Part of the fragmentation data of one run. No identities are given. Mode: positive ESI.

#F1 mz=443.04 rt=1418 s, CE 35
strong (>30%): 199.99 264.98 265.99 426.08
medium (5-30%): 156.08 232.06 323.05 336.07 423.98 425.04

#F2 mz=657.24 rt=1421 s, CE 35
strong (>30%): 366.10 620.96 638.97
medium (5-30%): 204.02 274.07 522.02 542.89 562.75 565.89 596.98 612.03 612.96 618.67 620.26 624.89 636.77 638.06 640.06

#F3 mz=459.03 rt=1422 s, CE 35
strong (>30%): 249.96 338.92 351.99 382.92 441.04 442.10
medium (5-30%): 232.04 281.09 331.09 364.86 400.26 401.18 414.92 422.91 426.84 440.29
weak (<5%): 386.12 458.86

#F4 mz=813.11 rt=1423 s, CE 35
strong (>30%): 602.07
medium (5-30%): 393.14 414.23 438.17 443.11 513.14 604.24 698.76 776.85 794.43 795.21 796.23

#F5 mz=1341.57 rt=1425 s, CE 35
strong (>30%): 1221.69 1323.59
medium (5-30%): 606.42 848.56 977.53 1104.31 1121.02 1121.69 1138.55 1204.37 1220.94 1232.68 1250.54 1298.91 1305.52 1306.45 1322.51 1324.72

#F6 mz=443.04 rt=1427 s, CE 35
strong (>30%): 199.97 265.13 266.03 426.01
medium (5-30%): 155.99 232.00 323.00 336.14 424.00 425.08

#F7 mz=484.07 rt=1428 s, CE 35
strong (>30%): 323.04 377.11 393.06 466.05 467.08
medium (5-30%): 184.07 200.06 232.12 258.20 273.01 301.90 307.00 334.12 368.13 375.08 425.11 451.95 465.32

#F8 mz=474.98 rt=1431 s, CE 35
strong (>30%): 265.98 457.18 458.01
medium (5-30%): 250.10 295.90 297.98 368.07 380.98 429.83 430.85 438.81 456.40
weak (<5%): 263.92 403.01 439.85

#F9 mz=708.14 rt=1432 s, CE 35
strong (>30%): 288.08 443.09 497.10 513.10 531.18 601.15 671.98 689.82 690.59 691.26
medium (5-30%): 594.03 602.25 649.28 661.68 675.87 687.85 688.99 692.26

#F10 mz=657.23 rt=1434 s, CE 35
strong (>30%): 366.16 542.94 620.92 638.94
medium (5-30%): 204.11 479.95 520.90 522.05 562.79 594.89 597.51 613.05 616.03 624.82 637.04 638.23 640.10 647.56

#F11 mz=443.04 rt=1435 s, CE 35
strong (>30%): 199.95 265.96 426.08
medium (5-30%): 156.08 232.03 264.97 323.02 336.08 424.08 425.08
weak (<5%): 409.91

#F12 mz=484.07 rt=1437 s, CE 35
strong (>30%): 322.97 377.06 393.09 466.00 467.04
medium (5-30%): 183.99 200.03 231.93 258.14 273.06 302.07 307.04 334.13 368.13 374.99 425.06 452.05 465.21

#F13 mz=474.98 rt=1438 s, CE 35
strong (>30%): 265.90 457.11 457.96
medium (5-30%): 250.02 263.97 295.82 297.90 368.06 429.79 430.81 439.09 456.19
weak (<5%): 339.04 398.73 440.07

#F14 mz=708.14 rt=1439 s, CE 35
strong (>30%): 443.19 497.27 531.17 601.21 689.99 691.13
medium (5-30%): 288.21 496.65 513.10 572.11 573.23 593.88 649.30 669.82 671.94 687.87 689.16 692.27

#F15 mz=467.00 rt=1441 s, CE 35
strong (>30%): 449.28 450.03
medium (5-30%): 395.06 431.11 446.96 448.43

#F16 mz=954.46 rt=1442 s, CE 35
strong (>30%): 661.28 744.88 839.91 917.51 934.02 935.92 936.70
medium (5-30%): 347.18 525.31 547.32 676.40 790.37 808.09 841.04 887.59 918.17 932.12 934.93

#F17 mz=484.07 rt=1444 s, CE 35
strong (>30%): 323.02 377.02 393.08 466.05 467.07
medium (5-30%): 183.97 200.08 231.95 258.00 272.99 307.08 334.02 368.10 425.03 447.88 451.88 465.34 468.11

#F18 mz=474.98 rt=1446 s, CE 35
strong (>30%): 265.96 457.26 458.09
medium (5-30%): 250.04 263.88 295.80 296.95 298.04 368.06 429.74 439.02 456.46
weak (<5%): 398.98 430.95

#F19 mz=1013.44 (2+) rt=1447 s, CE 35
strong (>30%): 896.36 996.01 1582.60 1583.65
medium (5-30%): 426.15 620.39 767.33 892.20 981.73 984.25 985.29 987.33 994.92 1137.60 1380.66 1406.49 1495.63 1565.96

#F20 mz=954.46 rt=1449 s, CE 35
strong (>30%): 745.05 790.38 840.04 917.80 933.96 935.72 936.43 937.18
medium (5-30%): 525.20 547.32 590.15 808.43 817.84 916.91 918.54 922.80 923.59 931.91

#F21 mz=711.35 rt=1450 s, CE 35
strong (>30%): 333.29 444.26 565.27 596.85 674.94 692.87 693.70 694.45
medium (5-30%): 298.28 379.09 443.18 461.27 597.72 664.85 676.22 678.87 690.92 692.15

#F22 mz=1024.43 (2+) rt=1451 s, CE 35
strong (>30%): 992.75 1006.28 1007.44
medium (5-30%): 867.48 909.79 926.53 942.71 943.52 958.63 960.43 962.48 967.30 979.34 983.83 986.45 988.00 1005.42 1380.68

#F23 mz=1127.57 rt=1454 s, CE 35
strong (>30%): 514.41 870.53 1110.63
medium (5-30%): 497.27 953.40 999.67 1085.58 1092.58 1108.71 1109.65
weak (<5%): 338.16 643.50 771.53

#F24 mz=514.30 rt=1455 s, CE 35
strong (>30%): 288.24
medium (5-30%): 175.05 271.06 478.19 496.07 497.27

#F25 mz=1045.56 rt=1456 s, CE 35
strong (>30%): 1001.67 1015.62 1027.64 1028.60
medium (5-30%): 634.38 698.49 741.52 758.49 810.47 827.74 845.62 930.55 997.53 1008.79 1009.68 1010.63 1026.99
weak (<5%): 1004.48

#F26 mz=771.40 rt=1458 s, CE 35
strong (>30%): 514.33 753.53 754.45
medium (5-30%): 288.16 497.30 656.92 734.77 752.80
weak (<5%): 693.51 735.49

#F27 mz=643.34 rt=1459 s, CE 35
strong (>30%): 514.33 625.41
medium (5-30%): 288.27 528.89 622.90 624.69
weak (<5%): 606.89 610.77 626.48

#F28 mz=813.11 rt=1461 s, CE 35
strong (>30%): 602.11
medium (5-30%): 393.24 414.36 513.25 603.46 604.30 698.90 776.79 792.80 794.31 795.03 796.12
weak (<5%): 391.14 438.14 443.14 535.25 780.67

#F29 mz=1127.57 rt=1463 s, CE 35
strong (>30%): 514.37 870.61 1110.63
medium (5-30%): 454.27 497.40 870.00 999.62 1092.63 1108.70 1109.62
weak (<5%): 338.13 479.26 568.53 614.36 1067.49 1085.48

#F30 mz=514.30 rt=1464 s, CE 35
strong (>30%): 288.20
medium (5-30%): 175.10 478.25 495.76 496.37 497.28
weak (<5%): 271.27

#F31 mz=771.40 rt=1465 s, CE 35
strong (>30%): 514.29 753.35 754.42
medium (5-30%): 288.24 656.79 735.12 751.04
weak (<5%): 497.33 738.95

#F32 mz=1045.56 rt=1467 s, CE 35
strong (>30%): 1001.58 1015.50 1027.12 1027.76 1028.61
medium (5-30%): 521.30 698.53 741.45 758.50 827.52 845.64 930.86 983.45 997.70 1008.59 1009.35 1010.53 1011.61

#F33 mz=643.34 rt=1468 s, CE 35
strong (>30%): 514.31 625.35
medium (5-30%): 288.15 528.83 607.23 610.91 623.00 624.37
weak (<5%): 606.50

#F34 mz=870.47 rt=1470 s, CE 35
strong (>30%): 288.20 497.27 514.41 755.84 834.02 851.85 852.76
medium (5-30%): 340.01 733.88 823.76 825.93 832.04 835.56 836.61 837.90 849.81 850.95 853.58

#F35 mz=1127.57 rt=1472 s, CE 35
strong (>30%): 514.35 870.52 1110.59
medium (5-30%): 497.30 999.69 1085.52 1092.56 1108.73 1109.63
weak (<5%): 454.31 479.33 953.65 1067.39 1107.14

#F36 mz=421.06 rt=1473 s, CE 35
strong (>30%): 210.00 404.02
medium (5-30%): 402.30 403.15

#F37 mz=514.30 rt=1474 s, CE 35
strong (>30%): 288.17
medium (5-30%): 175.15 271.27 478.36 494.01 496.09 497.24

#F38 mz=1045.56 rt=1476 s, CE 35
strong (>30%): 1015.58 1026.91 1027.69 1028.64
medium (5-30%): 741.64 758.44 845.38 930.83 997.70 998.75 1001.60 1008.90 1009.66 1010.59
weak (<5%): 521.32 827.44 828.68 967.66

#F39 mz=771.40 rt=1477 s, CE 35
strong (>30%): 514.35 752.81 753.60 754.51
medium (5-30%): 288.31 497.20 656.70 735.14 738.74 750.82
weak (<5%): 734.37

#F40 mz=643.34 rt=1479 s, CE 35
strong (>30%): 514.31 625.32
medium (5-30%): 288.26 528.95 606.80 610.94 622.92 624.43

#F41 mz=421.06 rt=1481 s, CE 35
strong (>30%): 209.97 403.99
medium (5-30%): 402.37 403.07
weak (<5%): 376.94

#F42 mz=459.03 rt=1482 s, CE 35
strong (>30%): 249.99 339.01 352.06 382.95 441.01 442.04
medium (5-30%): 231.99 280.96 330.96 338.28 364.91 401.07 423.10 425.95 427.01 440.17
weak (<5%): 266.03 386.06

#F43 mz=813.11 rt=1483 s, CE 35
strong (>30%): 602.07
medium (5-30%): 393.16 414.33 513.16 604.12 698.85 776.74 780.93 793.00 794.17 795.03 796.14
weak (<5%): 443.08

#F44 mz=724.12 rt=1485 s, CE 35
strong (>30%): 304.01 443.07 513.07 588.05 687.89 705.28 706.11 707.16
medium (5-30%): 302.04 547.14 609.86 617.18 666.22 679.92 687.10 690.10 691.91 703.90

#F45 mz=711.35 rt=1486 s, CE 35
strong (>30%): 596.83 674.87 678.90 693.01 694.18
medium (5-30%): 315.13 333.25 379.18 443.22 444.25 565.38 617.86 666.77 667.70 673.02 676.16 690.86 692.11

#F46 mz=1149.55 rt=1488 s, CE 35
strong (>30%): 993.45 1089.62 1131.11 1131.77
medium (5-30%): 636.30 862.26 892.33 975.47 1088.88 1112.65 1113.58 1125.22 1129.36 1132.76
weak (<5%): 880.54 992.40 1012.73 1115.66

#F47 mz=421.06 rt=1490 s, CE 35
strong (>30%): 209.99 404.00
medium (5-30%): 402.86
weak (<5%): 321.95

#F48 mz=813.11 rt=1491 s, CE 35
strong (>30%): 602.07
medium (5-30%): 393.19 414.32 443.15 513.18 604.26 698.91 722.19 776.76 780.85 794.63 795.40 796.13
weak (<5%): 793.24

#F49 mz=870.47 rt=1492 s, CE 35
strong (>30%): 657.43 755.85 833.80 851.69 852.56
medium (5-30%): 288.20 454.26 514.41 639.38 640.35 658.56 825.57 826.50 831.86 834.84 837.98 849.84 853.44

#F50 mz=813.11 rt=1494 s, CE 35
strong (>30%): 602.14
medium (5-30%): 414.26 443.23 513.07 604.12 698.74 722.13 776.87 780.85 792.96 794.65 795.80

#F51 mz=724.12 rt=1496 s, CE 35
strong (>30%): 304.09 443.12 513.15 588.02 609.89 617.20 687.86 705.93 707.12
medium (5-30%): 497.11 512.39 547.11 665.12 666.27 677.83 691.88 703.93 705.04

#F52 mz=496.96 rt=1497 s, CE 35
strong (>30%): 378.00 379.05 421.05 463.99 478.08 479.08
medium (5-30%): 288.10 363.94 403.01 408.03 451.98 453.00 454.26 459.08 460.01 461.00 464.96 480.24

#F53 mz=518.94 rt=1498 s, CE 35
strong (>30%): 483.03 498.98 500.14 501.02
medium (5-30%): 400.05 404.65 410.09 422.85 443.02 474.04 474.98 481.02 481.97 485.24 485.95 486.98 498.04 502.03

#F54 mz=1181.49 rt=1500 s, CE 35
strong (>30%): 1103.54 1120.35 1121.45 1162.91
medium (5-30%): 471.36 619.42 894.61 923.33 924.41 1007.06 1062.58 1066.80 1102.37 1137.23 1144.73 1145.84 1161.86 1163.78

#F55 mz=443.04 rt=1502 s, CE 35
strong (>30%): 199.99 265.95 426.10
medium (5-30%): 155.94 231.97 264.96 323.04 336.03 409.89 424.30 425.32

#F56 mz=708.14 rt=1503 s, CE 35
strong (>30%): 288.04 443.16 497.16 531.13 601.19 671.89 690.03 691.14
medium (5-30%): 513.06 572.09 573.28 593.45 602.12 649.16 675.99 688.14 689.22 692.21

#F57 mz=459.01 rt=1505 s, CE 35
strong (>30%): 249.96 339.08 352.02 383.00 441.23 442.04
medium (5-30%): 232.02 280.82 330.98 338.33 364.91 386.07 400.27 401.07 423.09 426.05 426.97 440.47

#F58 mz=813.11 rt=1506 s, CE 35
strong (>30%): 602.12
medium (5-30%): 414.25 443.07 513.11 604.09 698.88 776.62 792.80 794.73 795.73
weak (<5%): 393.05 722.10 780.84

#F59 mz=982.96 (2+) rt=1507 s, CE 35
strong (>30%): 942.43 950.97 964.24 965.17 1160.70
medium (5-30%): 603.35 787.59 804.98 846.53 867.86 868.92 933.20 943.13 944.53 946.66 962.93 965.89 1345.51

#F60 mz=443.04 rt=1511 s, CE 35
strong (>30%): 199.98 264.97 266.04 426.07
medium (5-30%): 155.92 232.07 322.95 336.02 409.99 424.14 425.17

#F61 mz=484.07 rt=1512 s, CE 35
strong (>30%): 393.04 452.05 465.86 467.10
medium (5-30%): 199.91 232.04 257.99 275.90 301.95 307.01 323.12 367.95 377.10 425.20 439.80 440.91 448.09 464.03

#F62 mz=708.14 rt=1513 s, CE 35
strong (>30%): 288.14 443.08 497.24 513.05 531.14 573.07 593.75 601.26 671.81 675.85 687.96 689.74 690.52 691.23
medium (5-30%): 496.55 572.01 602.23 649.15

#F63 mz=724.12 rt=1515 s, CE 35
strong (>30%): 443.04 513.18 588.00 609.97 705.15 706.01 707.08
medium (5-30%): 304.01 497.21 512.20 547.04 617.17 666.04 677.77 688.02 690.08 691.81 703.86

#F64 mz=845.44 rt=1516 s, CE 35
strong (>30%): 730.88 808.88 825.02 826.64 827.65 828.58
medium (5-30%): 417.33 546.41 617.05 633.69 635.65 731.93 796.54 798.77 807.02 810.02 812.97 813.97

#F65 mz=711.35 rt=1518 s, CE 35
strong (>30%): 596.86 675.03 678.96 691.02 693.00 694.09
medium (5-30%): 333.31 443.24 444.30 500.21 565.06 574.95 597.83 643.04 664.99 667.11 674.31 692.23

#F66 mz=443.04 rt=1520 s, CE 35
strong (>30%): 200.00 266.00 426.09
medium (5-30%): 232.10 264.99 323.06 336.07 409.92 424.36 425.17
weak (<5%): 156.03

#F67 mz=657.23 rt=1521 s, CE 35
strong (>30%): 204.03 366.17 638.99
medium (5-30%): 274.08 292.04 528.42 542.90 593.00 610.85 612.77 618.89 620.78 624.91 625.97 637.08 638.15 640.14 648.15

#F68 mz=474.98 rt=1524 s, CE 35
strong (>30%): 457.19 458.03
medium (5-30%): 250.11 264.04 265.96 295.89 296.93 297.98 338.08 338.97 366.10 368.07 429.30 430.17 438.96 441.96 442.98 456.25

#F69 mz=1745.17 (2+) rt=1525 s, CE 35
strong (>30%): 1453.98 1599.46
medium (5-30%): 657.01 736.60 1007.54 1198.60 1271.27 1341.61 1381.05 1456.89 1487.73 1526.63 1600.56 1606.57
weak (<5%): 1601.38

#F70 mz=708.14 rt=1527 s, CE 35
strong (>30%): 443.12 497.15 531.09 601.15 689.43 690.14 691.18
medium (5-30%): 288.22 513.21 571.98 573.00 593.80 611.44 649.22 671.89 675.91 687.99 692.09

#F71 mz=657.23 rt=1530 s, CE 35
strong (>30%): 204.00 366.20 620.94 624.94 636.87 638.35 639.02 640.01
medium (5-30%): 274.22 291.92 528.35 543.09 563.02 610.96 612.80 618.70 626.05 647.90

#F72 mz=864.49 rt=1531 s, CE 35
strong (>30%): 708.43 804.46 820.52 846.49
medium (5-30%): 802.49 828.53 834.56 847.52
weak (<5%): 664.44

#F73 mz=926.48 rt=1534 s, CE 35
strong (>30%): 698.42
medium (5-30%): 866.39 890.25 905.45 906.44 907.38 908.31 909.30
weak (<5%): 882.42

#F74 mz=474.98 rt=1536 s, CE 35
strong (>30%): 265.98 456.23 457.20 458.01
medium (5-30%): 250.01 295.91 298.03 337.96 368.10 428.94 429.76 430.98 439.08 441.84 442.93 444.43 464.99 465.71

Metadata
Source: Homo sapiens
Instrument: Thermo LTQ XL
Preparation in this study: Sweat pooled, frozen, lyophilized; SDS-PAGE in 2 gels (175 ug peptides or 2 ug protein), slices excised, in-gel digested, reversed-phase nanoLC-MS/MS (Easy-Spray PepMap) on LTQ XL.
Fraction: gel slice 4
Method: gel loaded with 175ug_Peptide
Material: sweat
Treatment: exercise on treadmill
Project: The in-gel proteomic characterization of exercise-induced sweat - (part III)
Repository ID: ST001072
